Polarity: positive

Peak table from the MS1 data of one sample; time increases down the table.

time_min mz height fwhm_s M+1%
0.08 158.961 7.3e1 5 -
0.08 128.954 3.8e1 6 -
0.14 128.957 3.9e1 12 -
0.17 130.013 1.5e1 8 -
0.23 158.005 2.4e1 8 -
0.25 102.016 1.6e1 3 -
0.26 145.929 2.0e1 6 -
0.30 186.959 2.5e1 7 -
0.30 128.954 5.1e1 7 -
0.32 142.968 1.6e1 3 -
0.33 143.965 2.6e1 21 -
0.50 158.009 1.6e1 3 -
0.51 142.964 1.6e1 6 -
0.53 158.966 7.2e1 9 -
0.56 130.969 4.9e1 8 -
0.57 130.972 3.9e1 8 -
0.59 186.954 2.7e1 9 -
0.61 117.941 2.2e1 11 -
0.66 186.958 2.7e1 8 -
0.67 146.167 3.0e1 4 -
0.70 610.841 5.8e1 3 -
0.70 498.877 5.5e1 4 -
0.70 453.873 4.3e1 3 -
0.70 870.761 4.3e1 4 -
0.71 270.942 8.3e1 3 -
0.71 525.871 6.6e1 3 -
0.71 256.934 6.6e1 4 -
0.71 452.878 6.1e1 3 -
0.71 100.030 6.0e1 5 -
0.71 301.889 5.1e1 3 -
0.71 446.800 4.8e1 3 -
0.71 481.832 4.7e1 3 -
0.71 483.826 4.5e1 4 -
0.71 785.760 4.4e1 4 -
0.71 117.951 4.2e1 5 -
0.71 443.852 3.9e1 4 -
0.71 786.741 3.8e1 2 -
0.71 185.959 3.3e1 3 -
0.71 115.996 3.1e1 5 -
0.71 582.849 3.1e1 3 -
0.71 152.042 3.1e1 4 -
0.71 110.322 3.0e1 3 -
0.71 842.756 2.3e1 4 -
0.71 145.936 2.3e1 3 -
0.71 730.785 1.9e1 3 -
0.71 110.265 1.7e1 3 -
0.71 470.886 1.6e1 4 -
0.72 526.876 8.1e1 4 -
0.72 269.941 7.5e1 4 -
0.72 644.806 7.5e1 3 -
0.72 296.933 7.0e1 4 -
0.72 215.910 6.9e1 4 -
0.72 614.829 5.3e1 4 -
0.72 557.819 5.1e1 3 -
0.72 703.742 3.7e1 4 -
0.72 298.929 3.6e1 3 -
0.72 583.854 3.2e1 3 -
0.72 222.901 3.0e1 4 -
0.72 105.009 2.9e1 3 -
0.72 149.956 2.5e1 4 -
0.72 226.903 2.0e1 4 -
0.72 725.813 1.8e1 4 -
0.73 555.828 7.6e1 4 -
0.73 215.914 6.5e1 4 -
0.73 244.862 5.8e1 4 -
0.73 558.810 4.0e1 3 -
0.73 756.789 3.5e1 4 -
0.73 203.967 2.9e1 3 -
0.73 130.022 2.3e1 4 -
0.73 110.682 2.1e1 3 -
0.74 123.046 3.2e1 4 -
0.74 367.855 2.7e1 4 -
0.79 1222.275 7.8e1 3 -
0.79 1066.338 6.9e1 2 -
0.81 1205.273 6.5e1 4 -
0.83 296.058 4.9e1 3 -
0.85 133.064 3.0e1 8 -
0.85 350.752 2.9e1 3 -
0.85 131.057 8.0e1 4 -
0.85 252.967 7.1e1 3 -
0.86 177.065 5.2e1 3 -
0.86 298.984 4.9e1 3 -
0.86 277.024 2.5e1 3 -
0.88 203.050 5.6e1 4 -
0.92 432.156 5.4e1 4 -
0.92 115.044 4.8e1 4 -
0.92 1227.281 4.3e1 3 -
0.93 885.185 6.2e1 3 -
0.93 712.152 5.9e1 3 -
0.93 649.164 5.5e1 3 -
0.93 109.032 4.8e1 2 -
0.93 146.092 4.3e1 2 -
0.93 427.073 3.6e1 5 -
0.93 883.688 3.0e1 2 -
0.93 189.035 2.9e1 5 -
0.93 1407.796 2.8e1 3 -
0.93 525.630 2.6e1 4 -
0.94 462.158 7.6e1 3 -
0.94 541.105 7.0e1 3 -
0.94 696.174 6.8e1 4 -
0.94 322.073 5.7e1 3 -
0.94 448.143 5.4e1 2 -
0.94 174.077 5.0e1 2 -
0.94 451.029 4.4e1 5 -
0.94 867.704 4.3e1 3 -
0.94 225.016 2.0e1 3 -
0.95 673.132 7.1e1 3 -
0.95 576.067 5.4e1 3 -
0.95 382.698 5.3e1 2 -
0.95 381.630 5.1e1 3 -
0.95 382.465 4.4e1 2 -
0.95 613.127 4.3e1 3 -
0.95 645.127 3.5e1 3 -
0.95 381.528 3.4e1 3 -
0.95 836.053 3.1e1 5 -
0.95 577.080 1.9e1 4 -
0.96 396.026 5.5e1 4 -
0.96 1141.143 5.1e1 2 -
0.96 799.064 4.8e1 6 -
0.96 695.007 2.0e1 3 -
0.96 454.983 5.2e1 3 -
0.96 805.125 4.6e1 8 -
0.96 396.018 3.9e1 3 -
0.97 1239.086 6.3e1 6 -
0.97 169.009 4.2e1 4 -
0.97 143.038 2.7e1 5 -
0.97 875.012 1.6e1 5 -
0.98 585.066 6.4e1 4 -
0.98 169.013 4.8e1 3 -
0.98 113.029 2.9e1 3 -
0.98 1101.015 2.8e1 4 -
0.98 138.057 2.5e1 5 -
0.99 897.015 2.6e1 5 -
1.00 543.090 6.0e1 6 -
1.00 724.140 3.7e1 4 -
1.00 366.093 3.7e1 5 -
1.00 499.087 3.6e1 6 -
1.00 227.012 3.4e1 4 -
1.00 843.092 3.1e1 5 -
1.00 463.046 2.6e1 4 -
1.00 565.027 1.9e1 3 -
1.00 995.990 1.9e1 6 -
1.01 230.993 2.4e1 5 -
1.01 491.157 2.2e1 4 -
1.01 1141.124 2.0e1 5 -
1.01 777.073 2.0e1 4 -
1.02 276.113 3.1e1 6 -
1.02 874.006 2.6e1 5 -
1.02 775.078 1.9e1 5 -
1.02 806.117 1.8e1 5 -
1.02 544.088 1.5e1 4 -
1.03 738.106 3.9e1 5 -
1.03 531.023 3.1e1 7 -
1.03 325.091 2.8e1 3 -
1.03 106.055 2.0e1 6 -
1.03 432.985 2.0e1 4 -
1.03 1139.144 1.8e1 5 -
1.03 603.053 1.7e1 5 -
1.04 396.015 4.5e1 10 -
1.06 149.063 1.4e1 3 -
1.07 397.027 2.5e1 8 -
1.07 493.992 1.9e1 5 -
1.08 145.054 2.4e1 4 -
1.09 275.989 3.3e1 8 -
1.11 265.010 3.3e1 4 -
1.11 264.008 3.2e1 5 -
1.11 219.027 3.2e1 5 -
1.12 279.037 1.7e1 4 -
1.12 205.944 1.4e1 3 -
1.13 533.031 1.7e1 6 -
1.14 499.085 1.8e1 3 -
1.14 115.041 1.8e1 7 -
1.15 157.014 3.9e1 8 -
1.16 127.046 3.0e1 3 -
1.16 143.039 1.9e1 15 -
1.17 305.125 1.8e1 5 -
1.18 150.062 2.2e1 4 -
1.18 325.099 1.9e1 5 -
1.18 230.989 4.7e1 7 -
1.18 157.012 2.9e1 5 -
1.18 489.159 2.3e1 3 -
1.18 133.036 1.9e1 5 -
1.18 591.022 1.8e1 3 -
1.19 543.098 4.7e1 7 -
1.19 277.962 2.1e1 3 -
1.19 293.059 1.8e1 3 -
1.20 494.989 3.9e1 3 -
1.20 102.057 2.0e1 6 -
1.21 141.964 2.5e1 6 -
1.21 177.039 1.8e1 4 -
1.22 396.023 4.1e1 3 -
1.22 139.003 2.8e1 11 -
1.22 141.018 2.6e1 5 -
1.22 145.050 2.1e1 9 -
1.22 138.056 1.5e1 5 -
1.23 141.022 2.8e1 4 -
1.23 123.059 2.7e1 5 -
1.23 150.065 2.0e1 5 -
1.23 314.060 1.5e1 5 -
1.23 738.135 1.5e1 5 -
